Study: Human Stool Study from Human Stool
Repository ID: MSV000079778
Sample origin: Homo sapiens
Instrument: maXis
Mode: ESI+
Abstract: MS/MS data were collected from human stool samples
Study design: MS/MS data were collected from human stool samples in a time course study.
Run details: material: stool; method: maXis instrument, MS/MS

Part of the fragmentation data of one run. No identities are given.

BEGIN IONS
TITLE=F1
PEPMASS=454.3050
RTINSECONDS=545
95.088 3
98.987 3
155.014 6
165.096 3
216.071 4
239.242 5
282.286 12
283.289 4
313.281 100
314.283 19
END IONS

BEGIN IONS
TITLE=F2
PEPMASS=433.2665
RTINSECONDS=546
105.072 15
107.086 13
131.004 14
149.137 14
155.095 11
159.122 13
160.124 11
161.138 18
163.154 11
165.096 33
165.132 12
171.121 16
173.134 22
183.194 11
225.166 11
246.080 10
255.221 12
275.161 13
294.205 11
323.156 10
325.673 11
331.185 11
373.250 33
374.247 11
398.332 11
415.323 22
431.266 13
433.267 100
END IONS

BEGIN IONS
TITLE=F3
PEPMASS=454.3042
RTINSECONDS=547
95.087 4
98.987 5
109.103 4
133.104 3
155.014 4
173.028 4
177.171 4
239.243 5
282.287 16
283.286 6
285.249 3
313.281 100
314.283 22
315.286 4
393.243 3
END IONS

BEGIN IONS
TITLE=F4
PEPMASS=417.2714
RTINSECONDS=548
63.921 9
85.892 11
100.039 9
107.089 16
108.089 13
117.077 8
119.089 24
120.090 15
142.958 9
143.090 13
145.064 11
161.096 10
164.074 9
171.112 8
175.120 10
182.113 10
197.142 10
199.145 9
239.166 9
241.110 9
257.151 10
258.158 10
315.232 36
316.237 8
339.239 26
349.241 11
362.294 10
417.271 100
END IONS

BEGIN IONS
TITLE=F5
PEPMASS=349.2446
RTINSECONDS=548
91.055 8
108.094 10
109.067 8
119.090 8
131.087 10
137.101 7
139.119 8
143.090 9
146.969 8
149.109 7
151.026 8
158.999 12
163.131 7
169.108 8
171.114 8
180.913 9
186.023 7
187.139 7
193.059 8
193.081 9
193.116 8
206.118 8
217.208 8
265.141 11
303.275 13
305.241 8
311.213 8
349.244 100
END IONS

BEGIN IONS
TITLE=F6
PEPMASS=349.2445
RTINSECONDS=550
91.058 9
91.078 12
105.071 10
116.988 9
131.003 9
136.084 9
136.125 9
146.103 14
149.108 17
154.015 8
157.105 10
158.085 8
161.104 9
163.113 11
164.089 10
169.972 8
171.112 9
172.122 9
190.065 8
200.090 9
213.059 8
223.157 10
228.062 9
239.137 10
239.166 9
281.065 9
295.161 9
349.244 100
END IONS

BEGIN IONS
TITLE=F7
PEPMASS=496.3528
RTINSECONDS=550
104.111 25
105.112 4
125.004 10
184.078 100
185.082 4
258.113 5
313.282 6
314.289 3
478.338 7
496.351 18
END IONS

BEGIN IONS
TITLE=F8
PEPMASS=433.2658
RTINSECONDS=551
107.085 17
117.075 12
119.092 16
121.092 13
128.068 11
131.092 12
135.125 11
148.123 12
157.092 11
157.139 11
165.094 16
183.107 13
203.059 15
214.140 13
221.160 12
238.180 12
240.034 11
253.200 19
269.245 12
273.140 11
279.133 11
281.122 11
331.233 11
339.234 11
359.297 12
373.240 41
373.676 11
433.267 100
END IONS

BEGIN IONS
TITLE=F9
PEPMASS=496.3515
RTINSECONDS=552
104.110 28
125.004 9
165.093 4
184.078 100
185.080 5
258.119 3
313.280 6
478.347 6
496.353 17
END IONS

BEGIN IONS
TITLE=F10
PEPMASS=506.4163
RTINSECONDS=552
104.110 53
105.116 4
114.095 6
118.090 2
125.112 3
125.139 2
130.074 3
132.106 17
133.107 3
143.117 2
159.112 3
165.048 2
166.089 3
170.112 3
185.135 5
189.125 2
195.105 2
225.130 2
231.137 8
240.103 2
273.232 2
293.220 2
295.151 2
408.191 2
445.295 3
459.215 2
503.341 3
506.418 100
END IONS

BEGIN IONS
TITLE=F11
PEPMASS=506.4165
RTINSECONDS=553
104.111 52
105.115 3
114.092 2
132.066 2
132.106 25
185.129 2
506.417 100
END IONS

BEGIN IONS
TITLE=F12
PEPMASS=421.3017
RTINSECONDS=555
82.074 8
105.075 12
108.091 7
119.091 11
137.026 8
145.104 10
147.118 8
157.025 7
165.090 8
173.134 11
175.110 7
189.132 8
198.132 7
201.161 7
261.147 14
267.080 8
287.174 8
295.206 10
307.094 7
331.228 7
355.201 10
359.266 10
361.281 13
363.253 8
370.316 10
404.744 8
419.290 24
421.301 100
END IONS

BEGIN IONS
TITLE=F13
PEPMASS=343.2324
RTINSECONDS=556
98.982 9
107.089 20
121.107 9
135.047 9
135.125 10
139.016 11
141.067 9
145.101 9
145.973 8
159.066 8
162.016 11
163.957 10
169.102 9
176.006 8
179.086 9
189.170 9
191.108 9
205.128 9
223.145 9
231.113 9
257.226 13
258.167 12
293.173 9
303.227 9
318.304 9
320.303 9
330.111 9
343.232 100
END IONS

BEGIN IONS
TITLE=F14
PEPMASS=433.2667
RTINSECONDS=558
106.052 26
135.128 22
143.050 18
145.064 44
145.104 27
146.060 12
149.137 16
159.118 19
161.131 15
165.098 33
175.116 13
175.154 17
251.240 16
275.166 26
278.117 12
280.268 43
281.272 13
289.218 15
331.227 14
332.235 19
369.137 13
373.246 22
395.307 12
413.320 17
425.278 15
430.315 12
431.252 17
433.268 100
END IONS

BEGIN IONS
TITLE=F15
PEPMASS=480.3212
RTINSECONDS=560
97.897 10
105.073 9
121.106 13
131.091 11
133.101 9
135.120 15
136.126 15
137.099 14
149.135 12
152.062 9
161.105 14
165.095 100
165.163 13
166.098 13
184.130 10
198.071 10
203.161 16
207.137 9
254.299 9
257.158 10
305.188 9
308.299 20
309.303 16
321.287 10
339.299 100
340.303 26
351.242 10
478.790 11
END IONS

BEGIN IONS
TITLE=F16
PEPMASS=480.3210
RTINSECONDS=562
69.010 9
107.085 16
109.107 12
111.119 9
117.079 9
123.119 10
133.102 16
135.126 9
149.099 10
155.014 17
165.094 100
166.099 33
184.079 15
189.177 9
191.108 21
200.760 9
201.168 12
203.103 10
248.863 10
265.099 10
265.260 16
308.302 17
327.197 11
339.296 84
339.357 12
340.303 17
343.219 9
400.716 9
END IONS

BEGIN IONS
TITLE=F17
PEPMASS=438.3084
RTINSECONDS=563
105.075 9
109.106 15
114.096 9
119.093 9
121.107 10
133.103 8
135.121 13
139.087 7
141.069 12
149.099 7
155.015 20
159.123 7
160.100 10
161.144 7
163.153 8
166.099 9
191.187 11
201.044 7
266.290 100
267.167 9
267.292 32
268.295 8
284.299 36
285.191 8
285.306 10
364.264 11
411.253 7
438.304 15
END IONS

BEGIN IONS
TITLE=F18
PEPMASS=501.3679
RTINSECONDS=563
114.989 11
116.109 11
119.088 16
125.001 12
137.133 12
144.079 14
150.096 12
159.031 11
161.137 11
175.075 11
201.239 11
215.124 11
257.157 11
264.274 15
284.113 11
302.141 11
309.300 13
313.299 22
319.138 11
331.163 15
337.275 15
415.314 17
425.294 11
453.241 15
483.362 12
499.350 30
499.387 19
501.366 100
END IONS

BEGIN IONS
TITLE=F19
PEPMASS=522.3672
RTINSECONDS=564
104.111 13
105.077 3
105.117 4
125.004 7
184.078 100
185.080 7
245.152 8
339.296 7
406.379 4
504.369 5
522.365 12
END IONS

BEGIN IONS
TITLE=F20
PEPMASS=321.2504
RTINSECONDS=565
81.944 8
98.975 8
109.068 12
109.104 11
119.094 8
121.108 12
135.085 13
135.118 9
144.098 7
151.116 100
151.148 8
152.121 28
161.135 12
175.147 8
177.200 7
179.149 10
205.166 10
206.027 8
215.186 12
243.213 7
244.166 7
245.245 8
251.135 7
265.148 8
265.188 8
271.094 8
276.102 8
321.247 26
END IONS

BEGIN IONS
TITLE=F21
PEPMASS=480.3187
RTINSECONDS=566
104.110 23
109.005 10
109.106 16
119.090 25
123.119 12
125.001 14
165.095 100
166.099 22
174.102 15
181.031 15
184.077 50
189.131 16
203.115 13
205.125 11
217.202 12
231.141 15
287.204 11
308.299 18
327.037 11
337.291 11
339.298 51
340.302 11
340.363 12
359.231 11
383.348 13
407.292 10
416.279 10
425.176 11
END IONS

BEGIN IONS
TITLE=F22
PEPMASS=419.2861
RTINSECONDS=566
117.078 6
124.036 5
126.032 5
135.116 5
140.042 4
143.107 5
147.089 4
149.031 7
153.133 5
156.080 5
164.153 5
178.084 5
224.152 4
237.190 5
244.128 5
245.073 6
277.891 5
306.193 5
315.236 5
316.193 5
349.176 5
359.173 8
359.220 5
359.260 28
360.019 5
408.363 5
417.271 19
419.284 100
END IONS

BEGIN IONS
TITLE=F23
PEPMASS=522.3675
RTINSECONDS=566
104.110 24
125.003 7
184.078 100
185.080 9
245.153 9
258.118 4
339.296 5
504.358 5
522.364 16
END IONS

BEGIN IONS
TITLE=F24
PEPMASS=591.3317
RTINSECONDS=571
155.078 4
165.095 4
167.097 4
180.106 47
181.110 7
245.194 4
266.278 3
271.150 13
287.139 3
293.218 9
297.136 4
299.146 100
300.151 18
300.182 3
305.185 6
307.230 3
317.215 3
317.665 3
325.156 3
327.188 3
333.075 3
338.107 3
343.158 3
435.272 3
443.264 3
589.354 4
END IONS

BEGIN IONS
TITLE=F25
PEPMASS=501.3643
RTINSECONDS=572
121.067 6
137.080 5
139.077 6
168.070 5
171.942 6
202.023 6
212.969 6
219.122 7
222.160 6
224.095 9
234.912 6
241.125 6
273.192 6
282.052 6
283.262 6
310.076 6
327.207 6
327.267 6
354.186 6
357.233 5
357.696 5
376.232 5
403.362 6
419.295 7
425.224 7
499.303 10
499.381 10
501.367 100
END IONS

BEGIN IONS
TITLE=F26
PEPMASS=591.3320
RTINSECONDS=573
77.113 4
106.888 3
173.067 4
180.107 43
181.111 6
223.112 4
263.145 4
271.147 7
277.228 5
293.215 15
294.099 3
294.212 5
295.222 4
299.053 5
299.146 100
300.150 24
300.194 4
301.226 4
322.269 7
325.224 5
327.196 5
345.203 5
409.172 4
464.223 4
503.722 4
538.305 4
588.418 6
589.330 4
END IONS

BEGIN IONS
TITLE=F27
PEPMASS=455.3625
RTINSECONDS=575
98.987 71
105.073 24
109.103 24
119.089 23
131.089 17
133.104 21
135.122 21
147.120 17
149.134 20
155.014 100
159.120 22
161.138 31
163.152 22
165.097 17
173.025 29
175.154 20
177.170 23
189.171 72
190.171 19
201.171 39
203.185 65
205.163 35
205.197 17
215.183 17
229.048 21
241.207 17
249.197 20
410.358 20
END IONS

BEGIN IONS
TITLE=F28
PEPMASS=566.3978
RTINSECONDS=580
104.910 6
137.097 10
151.081 6
165.094 100
166.097 18
167.093 8
177.091 8
203.186 5
205.127 6
217.201 5
226.138 5
278.282 6
284.068 6
293.215 17
294.211 10
295.225 5
335.218 6
372.318 6
386.186 6
427.366 22
428.371 8
431.287 7
484.313 6
489.214 5
495.270 6
517.277 6
539.273 9
563.463 5
END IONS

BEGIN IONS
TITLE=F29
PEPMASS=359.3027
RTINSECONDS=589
95.089 27
105.073 16
107.089 41
109.104 49
119.090 12
121.104 56
123.119 18
133.104 21
135.120 100
145.105 12
147.120 22
149.136 71
151.115 12
161.136 18
163.116 14
163.152 41
173.136 14
175.152 21
177.130 22
177.168 19
181.126 14
189.167 18
195.142 28
203.182 18
249.190 24
263.207 22
323.279 12
359.304 38
END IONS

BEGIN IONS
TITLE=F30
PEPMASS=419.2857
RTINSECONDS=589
119.087 10
133.104 8
135.117 19
137.065 10
147.122 9
149.136 10
159.119 12
161.137 10
171.116 7
175.152 6
177.097 16
177.170 7
189.167 8
195.142 11
201.170 13
213.168 15
215.186 8
229.201 6
231.178 8
315.236 7
317.253 16
341.292 22
357.247 9
358.243 8
359.269 11
397.257 7
417.273 45
419.283 100
END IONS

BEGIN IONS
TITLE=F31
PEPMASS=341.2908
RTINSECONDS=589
95.088 22
107.089 29
109.106 16
119.090 24
121.104 16
128.061 18
131.088 18
133.103 31
135.120 39
143.090 16
145.106 24
147.122 27
157.105 19
159.119 23
161.137 22
173.139 28
185.134 26
187.152 37
201.169 22
213.168 36
215.181 37
227.183 38
229.198 20
241.197 19
257.240 15
269.304 20
323.279 100
341.290 22
END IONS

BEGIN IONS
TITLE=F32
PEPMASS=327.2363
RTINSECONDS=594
63.897 10
93.075 15
112.129 12
113.063 11
114.097 11
115.061 11
123.083 11
141.098 12
145.100 16
147.122 11
149.026 11
171.016 11
173.145 11
183.098 10
191.072 10
197.103 11
201.122 10
232.120 10
239.138 43
257.147 62
258.154 14
261.142 18
275.157 75
276.163 11
277.164 10
285.186 16
325.219 33
327.236 100
END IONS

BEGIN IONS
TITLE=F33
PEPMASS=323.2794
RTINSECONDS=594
105.077 21
107.089 20
108.095 15
119.087 17
121.106 26
133.101 16
135.120 40
137.139 20
139.023 19
143.087 18
147.117 16
149.135 20
161.137 28
171.121 18
187.151 23
213.167 18
227.183 15
229.196 17
239.138 49
257.152 61
258.152 16
263.237 20
275.157 100
277.161 14
280.158 22
287.241 20
293.174 33
323.278 36
END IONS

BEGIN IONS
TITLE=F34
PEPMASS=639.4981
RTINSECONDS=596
135.120 9
185.132 10
230.099 6
239.136 63
240.141 17
257.147 81
258.151 17
259.152 7
275.158 100
276.159 24
293.166 21
294.178 8
313.278 8
315.188 7
337.246 7
339.235 8
341.224 7
343.232 16
344.235 7
351.256 7
417.277 13
439.320 13
440.319 6
457.324 26
458.328 11
458.403 7
459.330 7
597.195 7
END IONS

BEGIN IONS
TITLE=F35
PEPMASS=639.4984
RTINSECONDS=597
161.138 8
205.199 9
239.135 63
240.133 11
257.147 87
258.147 11
275.041 7
275.157 100
276.163 26
277.167 9
293.170 23
304.122 8
311.248 8
319.208 9
327.198 8
336.270 11
343.233 8
345.245 7
349.242 9
351.253 23
352.257 11
362.198 8
375.197 8
417.266 9
419.284 8
439.316 11
457.327 25
496.351 9
END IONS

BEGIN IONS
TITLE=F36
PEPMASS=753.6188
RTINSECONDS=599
121.104 5
135.120 9
149.136 15
163.151 12
167.110 4
177.167 9
181.127 6
189.166 4
191.183 5
195.142 14
203.183 4
205.163 4
205.200 4
209.158 9
223.174 6
235.174 6
237.190 3
245.231 7
249.189 10
263.206 10
277.221 5
323.279 15
324.283 4
341.291 18
342.293 6
359.302 100
360.305 29
361.307 5
END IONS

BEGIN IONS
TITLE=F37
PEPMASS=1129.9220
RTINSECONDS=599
149.136 3
163.152 3
169.125 3
177.167 3
191.183 3
195.142 5
223.173 3
245.230 3
249.190 3
263.205 3
323.279 5
341.291 14
342.294 4
359.302 100
360.306 26
361.307 4
END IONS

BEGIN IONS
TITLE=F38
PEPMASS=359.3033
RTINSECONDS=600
95.089 30
105.073 14
107.089 46
109.104 44
119.089 15
121.104 59
123.119 18
133.105 34
135.120 100
147.121 26
149.136 99
151.114 17
161.137 21
163.152 50
175.153 15
177.132 23
177.168 22
181.126 20
187.151 21
189.168 20
191.147 13
195.141 34
203.184 17
217.199 14
249.191 16
263.206 16
323.279 17
359.302 48
END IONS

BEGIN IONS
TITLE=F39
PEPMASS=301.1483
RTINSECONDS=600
129.073 9
131.054 15
145.068 12
148.055 17
157.068 13
161.065 9
162.070 14
163.080 30
171.087 12
173.099 7
174.070 12
177.095 13
189.094 22
193.126 9
199.115 9
201.093 9
202.100 9
203.111 10
205.126 84
206.131 9
216.118 9
217.130 7
219.143 34
220.149 7
231.142 100
232.145 11
245.161 16
301.148 18
END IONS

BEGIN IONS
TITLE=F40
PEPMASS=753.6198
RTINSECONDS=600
109.104 4
135.121 8
149.136 13
163.152 11
167.109 3
169.126 5
177.168 7
181.127 5
189.168 3
191.184 5
195.142 12
203.184 5
205.163 4
209.158 9
223.173 6
235.174 5
245.231 4
249.190 11
263.206 10
277.221 4
323.280 12
324.282 3
341.291 18
342.295 6
359.303 100
360.306 24
361.308 3
END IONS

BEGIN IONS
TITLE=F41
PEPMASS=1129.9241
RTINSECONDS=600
149.136 4
163.152 3
169.126 3
195.141 4
209.158 3
249.190 3
263.205 3
323.279 6
341.291 15
342.295 4
359.303 100
360.306 28
361.308 3
END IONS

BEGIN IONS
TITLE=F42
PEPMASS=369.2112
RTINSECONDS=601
97.069 12
101.065 12
121.105 21
147.118 16
148.999 13
149.028 13
149.134 12
175.153 15
177.129 13
207.111 13
231.161 12
239.135 93
256.155 12
257.146 75
257.196 13
275.157 100
276.163 16
289.159 15
293.164 27
312.344 13
315.169 18
323.202 47
324.205 14
327.237 26
328.246 20
333.179 16
335.309 15
369.212 100
END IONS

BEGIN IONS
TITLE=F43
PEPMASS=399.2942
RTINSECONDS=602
95.089 30
107.088 44
109.104 71
119.088 37
121.106 61
133.105 39
135.120 100
147.121 36
149.098 24
149.136 89
151.115 21
161.137 33
163.152 57
175.152 27
177.131 23
177.165 27
189.167 21
195.143 33
201.188 52
203.184 30
213.167 38
245.230 22
249.191 49
323.280 55
324.283 38
341.289 38
359.301 70
360.303 23
END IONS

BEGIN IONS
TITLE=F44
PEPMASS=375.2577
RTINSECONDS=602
93.074 8
107.089 13
119.086 10
120.949 7
121.104 7
123.083 7
134.104 9
135.113 8
137.096 8
149.134 7
157.105 10
161.065 8
175.963 7
181.126 7
203.106 7
211.116 8
219.145 7
221.955 8
227.186 8
234.077 7
236.180 7
252.162 7
278.245 8
286.001 7
297.256 8
341.211 9
357.273 10
375.257 100
END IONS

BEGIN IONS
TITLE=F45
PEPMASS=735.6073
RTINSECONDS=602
117.078 8
121.105 10
135.121 13
137.136 7
149.136 10
151.113 11
163.150 21
181.127 11
195.143 18
205.160 11
209.161 10
229.199 8
231.214 7
235.173 15
237.186 8
245.234 8
263.210 8
275.153 7
319.230 8
323.282 28
324.285 14
341.293 20
353.204 13
354.212 9
359.302 100
360.305 25
389.271 10
391.196 17
END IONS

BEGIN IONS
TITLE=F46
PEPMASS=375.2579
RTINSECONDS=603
97.073 9
105.073 9
107.055 8
123.126 9
129.076 15
130.954 8
133.072 8
135.117 15
136.048 9
141.060 9
147.110 8
147.151 9
159.122 8
163.115 8
163.154 9
173.137 8
175.155 12
176.042 9
177.165 8
255.124 9
256.865 10
263.215 8
281.234 12
291.126 8
305.094 9
309.135 14
323.278 9
375.257 100
END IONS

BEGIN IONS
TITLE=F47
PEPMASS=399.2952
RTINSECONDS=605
107.088 40
109.105 38
121.103 46
135.119 78
145.106 23
147.120 28
149.136 100
151.115 25
159.120 31
161.136 25
163.153 58
175.152 30
177.133 25
177.169 20
187.152 24
189.166 37
195.143 18
201.187 50
209.163 18
213.169 29
215.185 20
217.198 19
249.190 18
263.204 23
323.281 64
341.289 24
359.302 51
360.307 20
END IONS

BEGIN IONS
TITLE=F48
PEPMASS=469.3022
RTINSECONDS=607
91.055 5
97.106 6
98.987 49
107.090 5
140.071 7
151.078 6
155.014 100
156.019 6
157.019 5
161.138 5
162.101 4
163.166 5
173.024 20
185.145 5
188.159 5
191.110 7
215.117 5
215.155 5
229.047 17
245.076 5
260.214 5
297.070 6
303.201 5
321.280 7
359.210 8
365.296 5
413.212 5
461.286 5
END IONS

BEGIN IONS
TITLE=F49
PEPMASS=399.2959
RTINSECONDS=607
95.088 47
107.089 38
109.104 32
121.105 57
133.105 27
135.120 100
136.126 25
145.102 21
147.119 33
149.136 95
151.115 27
159.120 22
161.136 39
175.152 24
177.169 30
189.168 39
195.143 23
201.188 39
209.157 21
213.165 24
241.199 23
249.190 41
263.206 24
323.280 50
324.285 26
341.285 37
359.299 59
360.302 22
END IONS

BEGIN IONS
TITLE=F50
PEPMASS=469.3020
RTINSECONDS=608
98.988 33
121.103 5
135.116 3
151.081 4
155.014 100
156.017 3
157.020 5
172.939 3
173.026 6
187.156 4
229.054 5
321.281 4
395.262 4
413.228 3
END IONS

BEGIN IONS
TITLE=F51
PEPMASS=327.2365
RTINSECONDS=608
88.079 9
91.057 15
105.074 9
107.090 8
109.106 10
117.071 9
121.102 12
150.142 9
160.063 8
161.129 16
163.031 8
163.145 8
164.157 8
170.003 10
176.082 9
176.121 8
211.145 8
215.115 8
224.080 8
239.136 22
240.143 8
257.147 24
275.157 33
293.169 17
294.180 8
299.144 9
325.223 16
327.238 100
END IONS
